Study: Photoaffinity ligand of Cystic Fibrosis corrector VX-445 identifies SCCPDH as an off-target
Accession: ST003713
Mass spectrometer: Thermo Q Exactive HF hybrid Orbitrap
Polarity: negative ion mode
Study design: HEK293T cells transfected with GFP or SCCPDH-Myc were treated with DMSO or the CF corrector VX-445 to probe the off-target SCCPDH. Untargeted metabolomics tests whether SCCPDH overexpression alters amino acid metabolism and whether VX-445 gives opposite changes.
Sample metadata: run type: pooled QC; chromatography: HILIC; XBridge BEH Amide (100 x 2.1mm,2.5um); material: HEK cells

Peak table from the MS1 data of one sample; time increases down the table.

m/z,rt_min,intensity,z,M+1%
608.837,8.61,6.9e4,-,-
671.945,8.61,5.3e4,-,-
488.877,8.61,1.6e5,-,-
586.855,8.61,5.7e4,-,-
769.922,8.61,3.8e4,-,-
836.345,8.61,2.9e4,-,-
261.073,8.62,2.2e5,1,11
573.967,8.62,1.3e5,-,-
196.894,8.62,5.2e4,-,-
706.814,8.62,3.8e4,-,-
418.040,8.62,3.2e4,-,-
80.963,8.62,3.0e4,-,-
164.956,8.62,5.6e4,-,-
444.820,8.63,8.3e4,-,-
294.928,8.63,3.5e4,-,-
216.928,8.64,1.1e5,-,-
128.035,8.64,9.3e4,-,-
106.041,8.64,8.7e4,-,-
196.950,8.64,4.2e4,-,-
112.985,8.65,1.8e5,-,-
320.062,8.65,1.0e5,-,-
259.022,8.65,6.7e4,-,-
630.819,8.65,4.6e4,-,-
314.906,8.65,1.9e5,-,-
510.860,8.65,1.2e5,-,-
542.797,8.65,5.5e4,-,-
133.013,8.67,1.6e5,-,-
96.961,8.67,3.7e4,-,-
91.030,8.67,2.9e4,-,-
445.017,8.68,1.1e5,1,13
96.974,8.68,3.5e4,-,-
198.917,8.68,3.4e4,-,-
106.040,8.69,7.5e4,-,-
564.779,8.71,3.0e4,-,-
133.013,8.72,1.8e5,-,-
532.842,8.72,5.3e4,-,-
434.864,8.72,5.0e4,-,-
411.021,8.72,1.2e5,1,11
152.002,8.73,4.2e4,-,-
313.044,8.73,2.0e5,1,11
275.089,8.75,7.2e4,-,-
112.985,8.78,2.2e5,-,-
133.013,8.78,2.0e5,-,-
326.989,8.79,9.8e4,1,7
132.867,8.81,1.7e5,-,-
211.001,8.81,4.3e4,-,-
219.062,8.81,5.5e4,-,-
343.915,8.84,3.7e4,-,-
291.943,8.84,1.9e5,-,-
293.939,8.84,8.0e4,1,11
289.982,8.85,3.9e4,-,-
112.985,8.86,2.2e5,-,-
133.014,8.87,2.3e5,-,-
246.073,8.88,7.9e4,-,-
426.012,8.91,5.9e4,1,16
419.108,8.92,4.9e4,1,16
89.024,8.92,2.2e5,-,-
321.130,8.92,1.0e5,1,16
253.050,8.93,3.9e4,-,-
133.013,8.94,2.2e5,-,-
273.038,8.95,7.2e4,-,-
174.040,8.95,7.1e4,-,-
398.026,9.01,9.1e4,-,-
406.095,9.05,3.2e4,1,25
93.046,9.11,3.7e4,-,-
274.021,9.11,2.9e4,-,-
252.039,9.13,6.4e4,-,-
391.040,9.13,3.8e4,-,-
489.018,9.13,3.4e4,-,-
131.082,9.14,2.1e5,-,-
271.081,9.14,3.0e4,-,-
89.024,9.15,2.2e5,-,-
467.035,9.15,4.0e4,-,-
293.063,9.15,2.9e4,-,-
210.028,9.16,6.1e4,-,-
280.104,9.16,3.8e4,-,-
247.057,9.17,1.7e5,1,11
229.046,9.17,5.2e4,1,12
450.173,9.19,8.2e4,1,19
231.027,9.20,5.3e4,-,-
132.867,9.20,1.3e5,-,-
322.045,9.27,2.3e5,-,-
241.012,9.27,1.4e5,1,7
338.989,9.27,3.8e4,-,-
420.022,9.28,5.9e4,1,12
460.028,9.29,6.3e4,1,16
106.040,9.30,7.9e4,-,-
422.088,9.32,9.9e4,1,15
89.024,9.33,2.2e5,-,-
357.000,9.33,1.0e5,-,-
146.101,9.34,5.6e4,-,-
115.003,9.34,3.6e4,-,-
213.085,9.36,3.9e4,-,-
135.029,9.36,2.9e4,-,-
336.887,9.37,4.2e4,-,-
378.981,9.37,3.1e4,-,-
106.040,9.38,1.1e5,-,-
90.010,9.38,6.7e4,-,-
171.006,9.38,1.6e5,-,-
225.099,9.38,4.9e4,-,-
489.990,9.38,3.0e4,1,34
132.867,9.39,1.5e5,-,-
392.013,9.39,4.0e4,1,32
336.051,9.39,3.0e4,-,-
89.024,9.40,2.2e5,-,-
134.864,9.42,1.3e5,-,-
136.862,9.42,5.3e4,-,-
106.041,9.43,7.6e4,-,-
371.015,9.44,5.4e4,-,-
131.082,9.44,5.6e4,-,-
132.867,9.45,1.9e5,-,-
334.126,9.48,4.8e4,1,14
132.867,9.50,1.8e5,-,-
132.867,9.52,1.7e5,-,-
132.867,9.56,1.7e5,-,-
408.163,9.58,3.0e4,1,17
549.168,9.59,4.8e4,1,25
784.152,9.59,4.4e4,1,34
91.030,9.62,2.9e4,-,-
133.013,9.64,1.2e5,-,-
89.024,9.66,2.0e5,-,-
132.867,9.66,1.6e5,-,-
289.033,9.66,1.6e5,1,10
348.001,9.66,1.3e5,-,-
387.010,9.66,3.7e4,-,-
89.024,9.73,2.1e5,-,-
134.046,9.75,1.1e5,-,-
343.091,9.76,5.8e4,1,12
134.046,9.78,1.3e5,-,-
133.013,9.79,1.4e5,-,-
132.867,9.79,1.2e5,-,-
319.044,9.79,3.9e4,-,-
394.059,9.79,3.0e4,-,-
134.046,9.80,1.3e5,1,6
347.004,9.84,4.6e4,-,-
95.025,9.85,3.3e4,-,-
132.867,9.88,1.6e5,-,-
373.102,9.89,4.8e4,-,-
275.125,9.89,2.3e5,1,15
261.109,9.92,1.1e5,1,12
449.153,9.92,6.7e4,1,17
89.024,9.94,2.2e5,-,-
782.063,9.95,4.9e4,-,-
133.013,9.95,1.1e5,-,-
112.936,9.96,1.1e5,-,-
711.092,9.96,5.6e4,2,57
858.058,9.96,3.9e4,-,-
192.928,9.96,3.2e4,-,-
73.569,9.97,9.8e4,-,-
662.605,9.97,6.5e4,-,-
730.091,9.97,6.3e4,1,29
993.659,9.97,3.3e4,2,91
475.091,9.97,3.0e4,-,-
146.923,9.98,3.2e4,-,-
193.926,9.98,5.5e4,-,-
133.013,10.02,1.3e5,1,7
884.171,10.02,8.4e4,1,38
290.968,10.02,3.0e4,-,-
89.024,10.02,2.1e5,-,-
134.027,10.03,4.3e4,-,-
112.985,10.03,2.2e5,-,-
149.936,10.03,5.1e4,-,-
443.128,10.03,4.8e4,1,19
133.013,10.04,1.5e5,-,-
222.058,10.04,2.9e4,-,-
106.040,10.05,8.5e4,-,-
243.042,10.05,9.1e4,1,10
465.110,10.06,3.5e4,-,-
481.090,10.06,3.5e4,-,-
112.985,10.06,2.2e5,1,3
134.046,10.06,7.1e4,-,-
89.024,10.07,2.2e5,-,-
341.019,10.08,5.8e4,-,-
89.024,10.09,2.0e5,-,-
133.013,10.09,1.2e5,-,-
134.046,10.09,7.1e4,-,-
438.997,10.10,3.3e4,-,-
133.013,10.14,8.9e4,-,-
96.960,10.14,5.0e4,-,-
533.106,10.19,6.6e4,1,19
121.040,10.19,3.0e4,-,-
132.867,10.20,1.7e5,-,-
136.862,10.21,4.8e4,-,-
134.864,10.21,1.2e5,-,-
164.956,10.22,4.1e4,-,-
133.013,10.22,7.1e4,-,-
216.928,10.23,5.1e4,-,-
314.906,10.23,3.8e4,-,-
338.067,10.23,4.5e4,1,15
445.053,10.26,2.9e4,-,-
96.960,10.27,9.1e4,-,-
558.065,10.28,1.0e5,1,21
114.988,10.30,1.8e5,-,-
78.959,10.31,2.2e5,-,-
126.880,10.31,3.4e4,-,-
180.899,10.32,3.0e4,-,-
89.024,10.33,2.2e5,-,-
175.968,10.33,5.4e4,-,-
158.969,10.33,4.3e4,-,-
307.907,10.33,3.4e4,-,-
